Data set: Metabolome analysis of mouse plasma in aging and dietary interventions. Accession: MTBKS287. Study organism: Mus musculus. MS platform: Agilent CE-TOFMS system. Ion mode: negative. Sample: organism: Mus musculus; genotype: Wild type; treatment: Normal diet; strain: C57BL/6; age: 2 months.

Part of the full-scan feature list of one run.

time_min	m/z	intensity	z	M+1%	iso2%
13.03	119.516	1.8e4	-	-	-
13.03	60.166	7.2e3	-	-	-
13.03	120.345	5.3e3	-	-	-
13.03	118.350	2.0e3	-	-	-
13.05	59.979	1.5e4	-	-	-
13.05	92.218	4.0e3	-	-	-
13.05	152.064	1.8e3	-	-	-
13.06	60.994	1.9e4	-	-	-
13.06	77.993	3.3e3	-	-	-
13.06	92.314	2.9e3	-	-	-
13.06	118.978	1.7e3	-	-	-
13.06	121.676	1.7e3	-	-	-
13.07	59.541	1.9e4	-	-	-
13.07	187.095	3.0e3	-	-	-
13.07	62.067	1.6e3	-	-	-
13.08	124.035	2.3e3	-	-	-
13.08	118.097	2.0e3	-	-	-
13.09	59.983	1.4e4	-	-	-
13.09	61.545	1.6e3	-	-	-
13.11	118.654	1.8e3	-	-	-
13.12	120.792	2.9e3	-	-	-
13.12	144.991	2.0e3	-	-	-
13.13	61.445	1.9e3	-	-	-
13.16	120.473	4.0e3	-	-	-
13.17	59.979	1.4e4	-	-	-
13.17	59.743	1.1e4	-	-	-
13.17	92.258	3.6e3	-	-	-
13.17	121.189	2.5e3	-	-	-
13.17	124.036	2.3e3	-	-	-
13.17	682.021	2.1e3	-	-	-
13.17	61.719	1.5e3	-	-	-
13.18	60.121	8.6e3	-	-	-
13.18	144.996	1.8e3	-	-	-
13.19	60.202	6.5e3	-	-	-
13.19	92.162	5.0e3	-	-	-
13.19	60.808	2.8e3	-	-	-
13.21	121.509	1.8e3	-	-	-
13.21	92.560	1.7e3	-	-	-
13.22	118.863	1.6e3	-	-	-
13.23	120.773	3.0e3	-	-	-
13.23	121.227	2.3e3	-	-	-
13.23	61.427	1.9e3	-	-	-
13.25	60.523	4.0e3	-	-	-
13.25	118.452	2.0e3	-	-	-
13.25	121.721	1.5e3	-	-	-
13.26	61.090	3.3e3	-	-	-
13.26	61.208	2.3e3	-	-	-
13.28	137.048	2.0e3	-	-	-
13.28	121.605	1.7e3	-	-	-
13.30	60.256	6.1e3	-	-	-
13.31	59.983	1.4e4	-	-	-
13.31	58.740	4.0e3	-	-	-
13.31	294.982	1.5e3	-	-	-
13.32	60.121	8.7e3	-	-	-
13.32	120.946	2.6e3	-	-	-
13.32	92.442	2.2e3	-	-	-
13.33	92.133	9.9e3	-	-	-
13.33	92.162	5.6e3	-	-	-
13.33	92.191	4.7e3	-	-	-
13.33	91.004	4.4e3	-	-	-
13.33	58.732	4.3e3	-	-	-
13.33	60.636	3.4e3	-	-	-
13.33	120.652	3.2e3	-	-	-
13.33	92.359	2.8e3	-	-	-
13.33	61.564	1.7e3	-	-	-
13.35	120.173	7.6e3	-	-	-
13.36	61.272	2.2e3	-	-	-
13.37	72.994	1.6e3	-	-	-
13.38	60.166	7.0e3	-	-	-
13.39	194.988	1.7e3	-	-	-
13.40	120.549	3.8e3	-	-	-
13.41	59.950	7.6e3	-	-	-
13.41	60.184	6.9e3	-	-	-
13.41	120.485	4.2e3	-	-	-
13.42	120.332	5.0e3	-	-	-
13.42	120.773	2.9e3	-	-	-
13.42	121.541	1.8e3	-	-	-
13.44	60.940	2.7e3	-	-	-
13.44	60.963	2.5e3	-	-	-
13.44	152.064	1.8e3	-	-	-
13.45	61.673	1.5e3	-	-	-
13.46	120.639	3.4e3	-	-	-
13.46	120.856	2.8e3	-	-	-
13.46	123.990	1.8e3	-	-	-
13.46	61.527	1.8e3	-	-	-
13.47	60.718	3.1e3	-	-	-
13.50	124.035	2.0e3	-	-	-
13.51	60.347	4.8e3	-	-	-
13.52	120.243	5.9e3	-	-	-
13.52	62.028	2.3e3	-	-	-
13.52	121.547	1.6e3	-	-	-
13.55	60.166	6.8e3	-	-	-
13.57	91.038	3.0e3	-	-	-
13.57	77.023	2.1e3	-	-	-
13.57	58.480	2.0e3	-	-	-
13.58	122.047	2.9e3	-	-	-
13.58	106.022	1.8e3	-	-	-
13.59	60.963	2.6e3	-	-	-
13.60	59.983	1.5e4	-	-	-
13.60	92.291	3.2e3	-	-	-
